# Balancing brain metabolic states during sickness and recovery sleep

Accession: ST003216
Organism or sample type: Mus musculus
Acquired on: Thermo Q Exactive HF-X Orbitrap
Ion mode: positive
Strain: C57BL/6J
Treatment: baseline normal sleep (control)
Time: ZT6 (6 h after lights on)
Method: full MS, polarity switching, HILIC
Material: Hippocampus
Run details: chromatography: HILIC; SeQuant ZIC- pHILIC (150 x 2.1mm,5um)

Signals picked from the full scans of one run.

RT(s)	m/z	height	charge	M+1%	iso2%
741	122.0809	3.3e6	-	-	-
741	124.0867	2.5e6	-	-	-
741	86.0598	2.4e6	-	-	-
741	98.9840	1.9e6	-	-	-
741	103.0864	8.9e5	-	-	-
743	135.1013	3.9e6	-	-	-
743	100.1118	7.3e5	-	-	-
744	199.9868	2.9e6	-	-	-
745	176.9898	1.2e6	-	-	-
745	401.8780	4.5e5	-	-	-
745	194.0191	4.4e5	-	-	-
746	176.9671	1.2e6	-	-	-
746	176.9777	4.7e5	-	-	-
746	212.1194	4.0e5	-	-	-
746	352.9875	3.7e5	-	-	-
750	122.0809	2.8e6	-	-	-
750	198.9527	2.5e6	-	-	-
752	130.0496	3.7e6	-	-	-
752	135.1013	3.5e6	-	-	-
752	352.9235	5.6e5	-	-	-
754	132.1016	2.9e6	-	-	-
754	212.0888	4.6e5	-	-	-
754	193.9754	4.5e5	-	-	-
754	212.0694	4.1e5	-	-	-
755	104.0703	5.6e6	-	-	-
755	199.9867	2.4e6	-	-	-
755	176.9766	8.4e5	-	-	-
755	193.9923	4.7e5	-	-	-
755	352.9506	3.6e5	-	-	-
755	212.1024	3.2e5	-	-	-
756	176.9515	1.2e6	-	-	-
756	191.1386	7.4e5	-	-	-
756	352.8808	4.2e5	-	-	-
757	130.0496	4.1e6	-	-	-
757	135.1012	3.2e6	-	-	-
757	98.9839	1.7e6	-	-	-
757	536.8833	6.0e5	-	-	-
757	176.9904	4.9e5	-	-	-
758	122.0809	2.9e6	-	-	-
758	124.0867	2.0e6	-	-	-
762	322.0758	3.7e6	1	11	-
762	304.0653	3.2e5	-	-	-
763	194.0840	4.2e6	-	-	-
763	116.0703	7.2e5	-	-	-
764	176.9520	1.1e6	-	-	-
764	133.0968	8.6e5	-	-	-
764	176.9907	8.3e5	-	-	-
765	176.9662	1.0e6	-	-	-
766	212.0892	5.1e5	-	-	-
768	194.0003	1.2e6	-	-	-
769	144.1016	1.8e6	-	-	-
771	104.0703	5.4e6	-	-	-
772	135.1012	3.4e6	-	-	-
772	176.9664	1.3e6	-	-	-
772	352.9224	5.8e5	-	-	-
772	212.0893	5.2e5	-	-	-
772	193.9926	4.8e5	-	-	-
773	144.1016	2.2e6	-	-	-
773	123.5939	8.2e5	-	-	-
773	84.0806	3.1e5	-	-	-
774	152.1278	3.0e6	-	-	-
774	513.0546	2.7e5	-	-	-
775	130.0496	3.4e6	-	-	-
775	72.0806	6.5e5	-	-	-
775	176.9782	4.3e5	-	-	-
776	152.1278	2.8e6	-	-	-
776	98.9839	1.7e6	-	-	-
776	136.0213	1.5e6	-	-	-
776	176.9902	8.9e5	-	-	-
776	176.9523	8.5e5	-	-	-
776	212.1206	3.4e5	-	-	-
776	194.0201	3.3e5	-	-	-
780	352.9213	5.9e5	-	-	-
781	255.0967	3.2e5	-	-	-
781	352.9900	3.0e5	-	-	-
782	86.0598	1.3e6	-	-	-
785	336.9139	4.0e5	-	-	-
786	212.0888	4.3e5	-	-	-
786	194.0203	2.7e5	-	-	-
790	124.0867	1.9e6	-	-	-
790	176.9664	8.9e5	-	-	-
790	194.0006	8.6e5	-	-	-
792	176.9732	3.2e6	-	-	-
792	176.9518	9.7e5	-	-	-
792	212.0699	3.9e5	-	-	-
792	193.9755	3.7e5	-	-	-
793	232.1649	3.3e5	-	-	-
795	212.0888	4.4e5	-	-	-
796	176.9663	1.1e6	-	-	-
796	352.9227	5.5e5	-	-	-
796	193.9924	4.8e5	-	-	-
803	135.1013	3.4e6	-	-	-
803	176.9671	8.9e5	-	-	-
803	352.9218	5.0e5	-	-	-
803	194.0189	3.4e5	-	-	-
804	114.0660	4.9e6	-	-	-
804	130.0496	3.4e6	-	-	-
804	176.9898	9.7e5	-	-	-
804	212.1193	3.9e5	-	-	-
804	352.9875	3.5e5	-	-	-
805	212.0896	4.7e5	-	-	-
807	129.1271	3.8e5	-	-	-
808	155.1266	3.4e6	-	-	-
808	850.9660	4.7e5	-	-	-
808	119.0853	3.4e5	-	-	-
809	124.0966	2.1e6	-	-	-
809	84.0806	1.9e6	1	6	-
809	675.0025	9.7e5	-	-	-
810	130.0860	4.8e6	1	5	-
810	132.1016	2.6e6	-	-	-
810	194.0023	3.6e5	-	-	-
810	213.0943	3.5e5	-	-	-
811	155.1267	4.2e6	-	-	-
811	499.0392	2.6e6	1	10	-
811	137.1031	1.1e6	-	-	-
811	176.9754	9.2e5	-	-	-
811	323.0757	6.9e5	-	-	-
811	212.0697	3.5e5	-	-	-
812	84.0806	2.0e6	-	-	-
812	176.9519	8.0e5	-	-	-
812	193.9757	2.9e5	-	-	-
813	114.0660	5.4e6	-	-	-
813	507.0535	8.0e5	-	-	-
813	90.0944	7.5e5	-	-	-
813	176.9883	5.4e5	-	-	-
813	130.1084	4.0e5	-	-	-
813	352.8810	2.8e5	-	-	-
814	194.0841	4.4e6	-	-	-
814	122.0809	3.1e6	-	-	-
814	152.1278	2.8e6	-	-	-
818	352.9874	2.9e5	-	-	-
819	122.0809	2.7e6	-	-	-
819	176.9900	8.3e5	-	-	-
819	260.1709	3.0e5	-	-	-
820	135.1012	3.6e6	-	-	-
820	132.1016	2.3e6	-	-	-
820	276.1950	6.3e5	-	-	-
821	124.0867	1.8e6	-	-	-
821	130.5892	4.3e5	-	-	-
821	609.8589	3.5e5	-	-	-
821	122.0759	2.9e5	-	-	-
822	592.8323	2.6e6	-	-	-
822	433.8954	2.2e6	-	-	-
822	274.9584	1.1e6	-	-	-
822	768.7957	9.5e5	-	-	-
822	944.7589	4.0e5	-	-	-
823	176.9635	3.0e5	-	-	-
824	98.9839	1.5e6	-	-	-
824	176.9516	8.2e5	-	-	-
826	352.8800	2.7e5	-	-	-
827	417.8641	1.1e6	-	-	-
827	593.8270	4.1e5	-	-	-
828	130.0496	3.5e6	-	-	-
828	176.9887	6.2e5	-	-	-
828	434.8906	4.5e5	-	-	-
829	689.8249	1.0e6	-	-	-
829	848.7621	8.4e5	-	-	-
830	513.8616	3.3e6	-	-	-
830	124.0965	1.9e6	-	-	-
830	354.9246	1.3e6	-	-	-
830	672.7982	6.3e5	-	-	-
830	496.8349	3.8e5	-	-	-
830	339.9023	3.0e5	-	-	-
831	176.9766	7.3e5	-	-	-
835	114.0660	5.1e6	-	-	-
835	177.1017	7.6e5	1	16	-
836	194.0841	4.3e6	-	-	-
836	86.0598	1.4e6	-	-	-
836	176.9662	8.3e5	-	-	-
837	176.1220	3.0e6	1	3	-
837	160.0753	2.3e6	-	-	-
837	176.9897	8.0e5	-	-	-
837	184.1299	4.4e5	-	-	-
837	212.0891	4.2e5	-	-	-
837	352.9874	3.2e5	-	-	-
838	171.1124	2.9e6	-	-	-
838	124.0867	1.8e6	-	-	-
838	116.0703	7.4e5	-	-	-
838	176.1158	5.2e5	-	-	-
838	130.0972	4.3e5	-	-	-
838	158.0921	3.0e5	-	-	-
839	184.1235	1.0e6	-	-	-
841	212.1024	2.8e5	-	-	-
842	128.1067	1.8e6	-	-	-
842	212.0699	3.7e5	-	-	-
842	193.9757	3.0e5	-	-	-
844	176.9520	7.6e5	-	-	-
844	352.8809	3.1e5	-	-	-
846	104.0703	5.4e6	-	-	-
846	176.9663	7.9e5	-	-	-
846	193.9932	2.6e5	-	-	-
847	176.9670	6.6e5	-	-	-
849	132.1016	2.4e6	-	-	-
850	130.0496	3.2e6	-	-	-
851	114.0660	4.9e6	-	-	-
851	98.9839	1.4e6	-	-	-
853	176.9511	6.6e5	-	-	-
853	352.9222	4.2e5	-	-	-
853	176.9780	3.8e5	-	-	-
856	136.0213	1.7e6	-	-	-
